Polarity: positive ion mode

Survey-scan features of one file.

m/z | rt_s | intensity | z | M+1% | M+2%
139.968 | 26 | 9.5e0 | - | - | -
163.939 | 27 | 1.0e1 | - | - | -
158.003 | 28 | 1.0e1 | - | - | -
113.962 | 28 | 2.9e1 | - | - | -
140.961 | 28 | 6.1e0 | - | - | -
114.074 | 29 | 4.1e0 | - | - | -
139.964 | 29 | 1.1e1 | - | - | -
262.850 | 30 | 1.0e1 | - | - | -
105.948 | 30 | 4.1e0 | - | - | -
114.978 | 31 | 1.2e1 | - | - | -
391.275 | 33 | 4.1e0 | - | - | -
186.958 | 35 | 2.9e1 | - | - | -
163.941 | 36 | 1.3e1 | - | - | -
258.885 | 36 | 1.0e1 | - | - | -
114.974 | 36 | 9.1e0 | - | - | -
130.968 | 37 | 4.1e1 | - | - | -
117.940 | 37 | 2.1e1 | - | - | -
142.958 | 38 | 9.4e0 | - | - | -
158.001 | 39 | 9.1e0 | - | - | -
115.969 | 39 | 5.1e0 | - | - | -
145.931 | 39 | 2.3e1 | - | - | -
143.959 | 39 | 2.3e1 | - | - | -
135.948 | 39 | 1.1e1 | - | - | -
100.028 | 42 | 4.5e1 | - | - | -
726.861 | 42 | 2.2e1 | - | - | -
843.814 | 42 | 1.7e1 | - | - | -
301.899 | 43 | 3.8e1 | - | - | -
481.852 | 43 | 3.8e1 | - | - | -
475.796 | 43 | 3.4e1 | - | - | -
130.020 | 43 | 3.2e1 | - | - | -
132.999 | 43 | 3.2e1 | - | - | -
152.039 | 43 | 3.1e1 | - | - | -
153.036 | 43 | 2.9e1 | - | - | -
110.681 | 43 | 2.7e1 | - | - | -
105.006 | 43 | 2.7e1 | - | - | -
684.819 | 43 | 2.4e1 | - | - | -
110.318 | 43 | 2.3e1 | - | - | -
151.949 | 43 | 1.6e1 | - | - | -
105.964 | 43 | 1.0e1 | - | - | -
244.944 | 43 | 9.6e0 | - | - | -
445.830 | 43 | 3.8e1 | - | - | -
528.883 | 43 | 3.8e1 | - | - | -
149.955 | 43 | 3.1e1 | - | - | -
123.039 | 43 | 2.8e1 | - | - | -
156.018 | 43 | 2.2e1 | - | - | -
785.809 | 44 | 3.6e1 | - | - | -
330.853 | 44 | 3.5e1 | - | - | -
584.885 | 44 | 2.7e1 | - | - | -
102.026 | 44 | 1.1e1 | - | - | -
267.931 | 44 | 2.3e1 | - | - | -
368.875 | 44 | 2.1e1 | - | - | -
118.085 | 52 | 3.3e1 | - | - | -
252.977 | 52 | 4.2e1 | - | - | -
177.065 | 52 | 2.5e1 | - | - | -
366.882 | 52 | 1.6e1 | - | - | -
221.031 | 53 | 2.2e1 | - | - | -
115.040 | 55 | 2.3e1 | - | - | -
204.091 | 56 | 3.1e1 | - | - | -
305.141 | 56 | 2.9e1 | - | - | -
360.154 | 56 | 2.7e1 | - | - | -
696.729 | 57 | 4.2e1 | - | - | -
708.211 | 57 | 3.6e1 | - | - | -
322.084 | 57 | 4.5e1 | - | - | -
134.045 | 57 | 3.8e1 | - | - | -
1081.274 | 57 | 2.4e1 | - | - | -
106.049 | 57 | 1.8e1 | - | - | -
1202.247 | 58 | 2.5e1 | - | - | -
499.116 | 58 | 2.7e1 | - | - | -
210.941 | 59 | 2.3e1 | - | - | -
775.134 | 59 | 2.2e1 | - | - | -
210.944 | 59 | 2.4e1 | - | - | -
433.013 | 59 | 2.0e1 | - | - | -
501.027 | 60 | 1.8e1 | - | - | -
247.042 | 60 | 4.3e1 | - | - | -
229.161 | 60 | 2.2e1 | - | - | -
643.156 | 61 | 2.1e1 | - | - | -
531.067 | 61 | 2.5e1 | - | - | -
382.956 | 61 | 1.6e1 | - | - | -
102.054 | 61 | 1.4e1 | - | - | -
363.012 | 62 | 1.5e1 | - | - | -
222.943 | 62 | 1.5e1 | - | - | -
205.951 | 62 | 9.1e0 | - | - | -
495.022 | 62 | 3.8e1 | - | - | -
105.111 | 62 | 1.4e1 | - | - | -
463.072 | 62 | 1.2e1 | - | - | -
332.145 | 63 | 9.1e0 | - | - | -
368.001 | 63 | 1.7e1 | - | - | -
532.951 | 63 | 6.1e0 | - | - | -
275.998 | 64 | 3.9e1 | - | - | -
157.017 | 64 | 2.5e1 | - | - | -
205.957 | 64 | 1.4e1 | - | - | -
265.014 | 64 | 3.4e1 | - | - | -
623.056 | 65 | 1.6e1 | - | - | -
247.044 | 65 | 3.7e1 | - | - | -
115.044 | 65 | 1.5e1 | - | - | -
113.966 | 65 | 1.5e1 | - | - | -
322.087 | 65 | 8.0e0 | - | - | -
775.161 | 65 | 6.1e0 | - | - | -
147.074 | 66 | 1.5e1 | - | - | -
404.963 | 66 | 7.1e0 | - | - | -
396.038 | 67 | 3.9e1 | - | - | -
189.042 | 67 | 1.9e1 | - | - | -
159.948 | 67 | 8.7e0 | - | - | -
324.972 | 68 | 1.1e1 | - | - | -
113.025 | 68 | 2.9e1 | - | - | -
138.057 | 68 | 1.3e1 | - | - | -
545.122 | 68 | 8.1e0 | - | - | -
205.953 | 69 | 2.6e1 | - | - | -
463.991 | 69 | 1.3e1 | - | - | -
106.050 | 69 | 9.3e0 | - | - | -
102.057 | 69 | 8.1e0 | - | - | -
125.025 | 70 | 2.2e1 | - | - | -
141.019 | 70 | 2.1e1 | - | - | -
601.071 | 70 | 1.7e1 | - | - | -
177.950 | 70 | 6.1e0 | - | - | -
101.024 | 70 | 5.1e0 | - | - | -
139.040 | 70 | 1.8e1 | - | - | -
329.926 | 70 | 1.0e1 | - | - | -
462.982 | 70 | 9.3e0 | - | - | -
403.966 | 70 | 7.1e0 | - | - | -
264.022 | 71 | 1.6e1 | - | - | -
583.956 | 71 | 5.1e0 | - | - | -
383.083 | 71 | 3.6e1 | - | - | -
127.044 | 72 | 1.4e1 | - | - | -
143.035 | 72 | 2.8e1 | - | - | -
373.981 | 72 | 5.1e0 | - | - | -
141.964 | 73 | 3.2e1 | - | - | -
435.025 | 74 | 9.6e0 | - | - | -
115.039 | 74 | 1.7e1 | - | - | -
148.064 | 75 | 2.7e1 | - | - | -
247.042 | 75 | 2.0e1 | - | - | -
141.960 | 75 | 3.4e1 | - | - | -
396.038 | 75 | 1.7e1 | - | - | -
130.973 | 75 | 1.5e1 | - | - | -
514.136 | 76 | 2.7e1 | - | - | -
349.977 | 76 | 1.0e1 | - | - | -
186.969 | 76 | 8.1e0 | - | - | -
275.991 | 76 | 2.8e1 | - | - | -
114.976 | 76 | 9.5e0 | - | - | -
128.072 | 77 | 1.4e1 | - | - | -
215.012 | 77 | 4.1e0 | - | - | -
356.157 | 78 | 2.9e1 | - | - | -
645.158 | 78 | 2.8e1 | - | - | -
113.026 | 78 | 1.0e1 | - | - | -
322.090 | 78 | 5.1e0 | - | - | -
189.047 | 79 | 2.2e1 | - | - | -
109.028 | 79 | 8.1e0 | - | - | -
136.064 | 79 | 3.0e1 | - | - | -
112.052 | 79 | 1.9e1 | - | - | -
113.020 | 79 | 1.3e1 | - | - | -
130.965 | 81 | 1.9e1 | - | - | -
158.964 | 81 | 2.9e1 | - | - | -
125.027 | 81 | 1.1e1 | - | - | -
223.059 | 81 | 8.1e0 | - | - | -
286.971 | 82 | 7.7e0 | - | - | -
113.966 | 82 | 2.0e1 | - | - | -
383.086 | 82 | 1.3e1 | - | - | -
141.960 | 83 | 3.9e1 | - | - | -
116.033 | 83 | 6.1e0 | - | - | -
114.071 | 83 | 4.1e0 | - | - | -
116.070 | 83 | 5.1e0 | - | - | -
709.922 | 84 | 4.1e0 | - | - | -
128.956 | 84 | 1.8e1 | - | - | -
102.063 | 84 | 1.2e1 | - | - | -
391.963 | 84 | 8.1e0 | - | - | -
104.055 | 85 | 3.5e1 | - | - | -
123.057 | 85 | 1.7e1 | - | - | -
203.057 | 85 | 8.1e0 | - | - | -
203.051 | 85 | 1.2e1 | - | - | -
144.035 | 85 | 6.1e0 | - | - | -
135.027 | 85 | 6.1e0 | - | - | -
448.957 | 86 | 9.1e0 | - | - | -
141.962 | 87 | 3.4e1 | 1 | 12 | -
104.106 | 87 | 2.1e1 | - | - | -
128.951 | 87 | 2.0e1 | - | - | -
140.005 | 87 | 1.0e1 | - | - | -
466.983 | 87 | 8.1e0 | - | - | -
601.067 | 87 | 8.1e0 | - | - | -
320.147 | 88 | 1.7e1 | - | - | -
187.027 | 89 | 2.6e1 | - | - | -
307.085 | 89 | 2.3e1 | - | - | -
186.958 | 89 | 6.1e0 | - | - | -
101.019 | 89 | 6.1e0 | - | - | -
170.012 | 90 | 2.3e1 | - | - | -
189.126 | 90 | 1.6e1 | - | - | -
113.962 | 90 | 1.5e1 | - | - | -
444.987 | 90 | 1.5e1 | - | - | -
123.005 | 91 | 2.3e1 | - | - | -
452.978 | 91 | 2.2e1 | - | - | -
157.016 | 91 | 4.5e1 | - | - | -
394.992 | 91 | 3.2e1 | - | - | -
442.981 | 91 | 2.3e1 | - | - | -
322.013 | 91 | 1.8e1 | - | - | -
143.960 | 91 | 1.5e1 | - | - | -
114.972 | 91 | 6.1e0 | - | - | -
147.030 | 92 | 2.8e1 | - | - | -
175.026 | 92 | 2.7e1 | - | - | -
111.008 | 92 | 4.4e1 | - | - | -
391.987 | 92 | 1.9e1 | - | - | -
130.049 | 92 | 1.7e1 | - | - | -
366.999 | 92 | 7.1e0 | - | - | -
148.062 | 93 | 1.5e1 | - | - | -
392.970 | 93 | 6.7e0 | - | - | -
114.972 | 93 | 6.1e0 | - | - | -
187.103 | 93 | 1.5e1 | - | - | -
229.158 | 94 | 3.8e1 | - | - | -
406.152 | 94 | 1.9e1 | - | - | -
261.064 | 94 | 1.0e1 | - | - | -
179.064 | 94 | 5.1e0 | - | - | -
307.077 | 95 | 1.8e1 | - | - | -
216.980 | 95 | 5.1e0 | - | - | -
145.936 | 95 | 1.0e1 | - | - | -
188.093 | 96 | 1.9e1 | - | - | -
114.974 | 96 | 1.3e1 | - | - | -
120.064 | 96 | 7.2e0 | - | - | -
104.106 | 97 | 2.0e1 | - | - | -
107.950 | 97 | 7.1e0 | - | - | -
544.131 | 97 | 1.8e1 | - | - | -
145.958 | 98 | 8.5e0 | - | - | -
116.070 | 98 | 7.2e0 | - | - | -
307.584 | 98 | 6.1e0 | - | - | -
415.104 | 98 | 8.1e0 | - | - | -
106.046 | 98 | 5.1e0 | - | - | -
139.980 | 98 | 5.1e0 | - | - | -
159.970 | 98 | 4.4e0 | - | - | -
364.050 | 99 | 9.1e0 | - | - | -
130.053 | 99 | 3.6e1 | - | - | -
361.970 | 99 | 5.4e0 | - | - | -
306.079 | 99 | 4.1e0 | - | - | -
113.965 | 102 | 2.4e1 | - | - | -
117.941 | 102 | 9.8e0 | - | - | -
202.953 | 102 | 6.1e0 | - | - | -
263.007 | 102 | 5.7e0 | - | - | -
142.969 | 102 | 5.1e0 | - | - | -
186.960 | 103 | 1.7e1 | - | - | -
303.986 | 103 | 4.1e0 | - | - | -
348.069 | 104 | 2.7e1 | - | - | -
101.027 | 104 | 8.1e0 | - | - | -
115.971 | 104 | 6.1e0 | - | - | -
193.927 | 104 | 4.1e0 | - | - | -
114.969 | 105 | 1.0e1 | - | - | -
396.002 | 106 | 5.1e0 | - | - | -
127.039 | 106 | 1.1e1 | - | - | -
143.037 | 106 | 1.0e1 | - | - | -
124.051 | 107 | 4.4e1 | - | - | -
128.955 | 107 | 2.7e1 | - | - | -
187.111 | 107 | 9.6e0 | - | - | -
152.068 | 107 | 8.8e0 | - | - | -
121.066 | 107 | 3.1e1 | - | - | -
338.096 | 107 | 8.1e0 | - | - | -
139.961 | 107 | 7.1e0 | - | - | -
158.002 | 107 | 6.5e0 | - | - | -
696.094 | 108 | 4.4e1 | - | - | -
538.128 | 108 | 3.9e1 | - | - | -
673.168 | 108 | 1.2e1 | - | - | -
516.136 | 108 | 7.7e0 | - | - | -
159.963 | 108 | 7.1e0 | - | - | -
645.165 | 108 | 3.7e1 | - | - | -
697.085 | 108 | 2.7e1 | - | - | -
172.058 | 108 | 1.6e1 | - | - | -
257.563 | 108 | 7.1e0 | - | - | -
290.566 | 109 | 1.4e1 | - | - | -
420.167 | 109 | 4.2e0 | - | - | -
308.093 | 109 | 2.2e1 | - | - | -
184.976 | 109 | 6.3e0 | - | - | -
189.039 | 109 | 6.1e0 | - | - | -
219.142 | 110 | 1.7e1 | - | - | -
114.976 | 110 | 1.1e1 | - | - | -
310.141 | 110 | 1.2e1 | - | - | -
149.044 | 110 | 7.1e0 | - | - | -
335.051 | 110 | 4.1e0 | - | - | -
128.953 | 111 | 2.8e1 | - | - | -
157.016 | 111 | 1.1e1 | - | - | -
217.113 | 111 | 1.0e1 | - | - | -
111.022 | 111 | 7.9e0 | - | - | -
119.049 | 112 | 3.4e1 | - | - | -
148.053 | 112 | 1.1e1 | - | - | -
217.955 | 113 | 4.0e1 | - | - | -
666.069 | 113 | 3.1e1 | - | - | -
261.976 | 113 | 2.2e1 | - | - | -
275.563 | 113 | 2.1e1 | - | - | -
308.582 | 113 | 1.9e1 | - | - | -
187.107 | 113 | 6.1e0 | - | - | -
379.981 | 113 | 5.1e0 | - | - | -
275.019 | 113 | 4.1e1 | - | - | -
115.968 | 113 | 4.3e0 | - | - | -
189.958 | 114 | 3.6e1 | - | - | -
113.967 | 115 | 3.9e1 | - | - | -
142.051 | 115 | 2.6e1 | - | - | -
252.072 | 117 | 1.4e1 | - | - | -
113.963 | 118 | 2.7e1 | - | - | -
449.220 | 118 | 1.1e1 | - | - | -
241.157 | 119 | 4.2e1 | - | - | -
359.268 | 119 | 6.1e0 | - | - | -
322.077 | 119 | 1.3e1 | - | - | -
148.055 | 120 | 7.1e0 | - | - | -
111.987 | 120 | 4.1e0 | - | - | -
153.071 | 120 | 1.3e1 | - | - | -
175.107 | 120 | 1.3e1 | - | - | -
145.929 | 120 | 1.2e1 | - | - | -
703.139 | 120 | 1.1e1 | - | - | -
260.187 | 121 | 1.2e1 | - | - | -
457.164 | 121 | 7.1e0 | - | - | -
233.152 | 121 | 3.8e1 | - | - | -
193.130 | 122 | 1.9e1 | - | - | -
364.065 | 122 | 1.4e1 | - | - | -
130.044 | 122 | 5.1e0 | - | - | -
187.104 | 123 | 8.1e0 | - | - | -
112.015 | 123 | 4.1e0 | - | - | -
137.048 | 124 | 1.4e1 | - | - | -
435.196 | 124 | 1.3e1 | - | - | -
112.955 | 124 | 4.1e0 | - | - | -
241.155 | 125 | 3.1e1 | - | - | -
115.961 | 125 | 8.6e0 | - | - | -
100.510 | 125 | 6.1e0 | - | - | -
305.108 | 125 | 4.1e0 | - | - | -
128.953 | 126 | 3.1e1 | - | - | -
111.022 | 126 | 1.5e1 | - | - | -
143.960 | 126 | 1.4e1 | - | - | -
171.115 | 126 | 1.3e1 | - | - | -
142.958 | 126 | 7.1e0 | - | - | -
102.017 | 127 | 7.5e0 | - | - | -
171.995 | 127 | 5.1e0 | - | - | -
120.079 | 127 | 4.8e0 | - | - | -
241.159 | 128 | 2.7e1 | - | - | -
307.082 | 128 | 1.2e1 | - | - | -
159.971 | 129 | 6.0e0 | - | - | -
136.064 | 129 | 5.7e0 | - | - | -
114.969 | 129 | 1.4e1 | - | - | -
145.937 | 129 | 1.3e1 | - | - | -
203.144 | 130 | 2.5e1 | - | - | -
336.118 | 130 | 7.1e0 | - | - | -
130.056 | 130 | 5.1e0 | - | - | -
130.047 | 131 | 6.1e0 | - | - | -
104.104 | 131 | 5.1e0 | - | - | -
183.970 | 131 | 4.1e0 | - | - | -
115.964 | 131 | 7.6e0 | - | - | -
128.955 | 132 | 3.7e1 | - | - | -
186.962 | 132 | 2.9e1 | - | - | -
120.085 | 132 | 6.1e0 | - | - | -
304.156 | 133 | 1.5e1 | - | - | -
143.041 | 133 | 7.7e0 | - | - | -
153.047 | 134 | 9.1e0 | - | - | -
142.969 | 134 | 5.1e0 | - | - | -
269.115 | 135 | 1.9e1 | - | - | -
110.017 | 135 | 5.1e0 | - | - | -
158.005 | 135 | 1.4e1 | - | - | -
126.962 | 135 | 8.1e0 | - | - | -
130.009 | 136 | 7.1e0 | - | - | -
209.054 | 136 | 2.0e1 | - | - | -
151.097 | 136 | 1.5e1 | - | - | -
112.961 | 136 | 8.9e0 | - | - | -
447.223 | 136 | 6.1e0 | - | - | -
186.957 | 138 | 2.8e1 | - | - | -
141.058 | 138 | 1.6e1 | - | - | -
347.200 | 138 | 1.4e1 | - | - | -
111.972 | 140 | 7.1e0 | - | - | -
143.124 | 140 | 6.1e0 | - | - | -
100.508 | 141 | 9.0e0 | - | - | -
114.076 | 141 | 7.1e0 | - | - | -
287.142 | 141 | 4.3e0 | - | - | -
348.186 | 142 | 1.4e1 | - | - | -
102.096 | 142 | 4.1e0 | - | - | -
158.005 | 144 | 1.8e1 | - | - | -
111.018 | 144 | 2.2e1 | - | - | -
179.053 | 144 | 1.6e1 | - | - | -
348.070 | 144 | 5.1e0 | - | - | -
171.030 | 145 | 2.0e1 | - | - | -
112.019 | 145 | 1.0e1 | - | - | -
111.988 | 145 | 8.1e0 | - | - | -
138.996 | 145 | 6.1e0 | - | - | -
260.201 | 146 | 8.1e0 | - | - | -
115.969 | 147 | 1.1e1 | - | - | -
145.928 | 148 | 9.1e0 | - | - | -
115.963 | 148 | 7.1e0 | - | - | -
111.022 | 149 | 1.4e1 | - | - | -
114.970 | 149 | 1.4e1 | - | - | -
110.018 | 149 | 9.0e0 | - | - | -
100.013 | 149 | 5.1e0 | - | - | -
295.113 | 150 | 4.1e0 | - | - | -
279.101 | 151 | 2.9e1 | - | - | -
390.198 | 151 | 9.5e0 | - | - | -
247.963 | 151 | 3.9e1 | - | - | -
189.960 | 151 | 3.3e1 | - | - | -
186.960 | 153 | 2.3e1 | - | - | -
122.092 | 153 | 6.1e0 | - | - | -
150.064 | 153 | 4.1e0 | - | - | -
103.055 | 153 | 2.4e1 | - | - | -
188.037 | 154 | 3.1e1 | - | - | -
745.383 | 154 | 1.0e1 | - | - | -
179.074 | 155 | 2.9e1 | - | - | -
143.961 | 155 | 6.1e0 | - | - | -
159.967 | 155 | 6.1e0 | - | - | -
139.025 | 156 | 5.1e0 | - | - | -
434.158 | 156 | 3.9e1 | - | - | -
746.363 | 156 | 8.1e0 | - | - | -
504.208 | 156 | 5.5e0 | - | - | -
362.191 | 157 | 1.4e1 | - | - | -
149.955 | 157 | 6.1e0 | - | - | -
104.106 | 157 | 5.1e0 | - | - | -
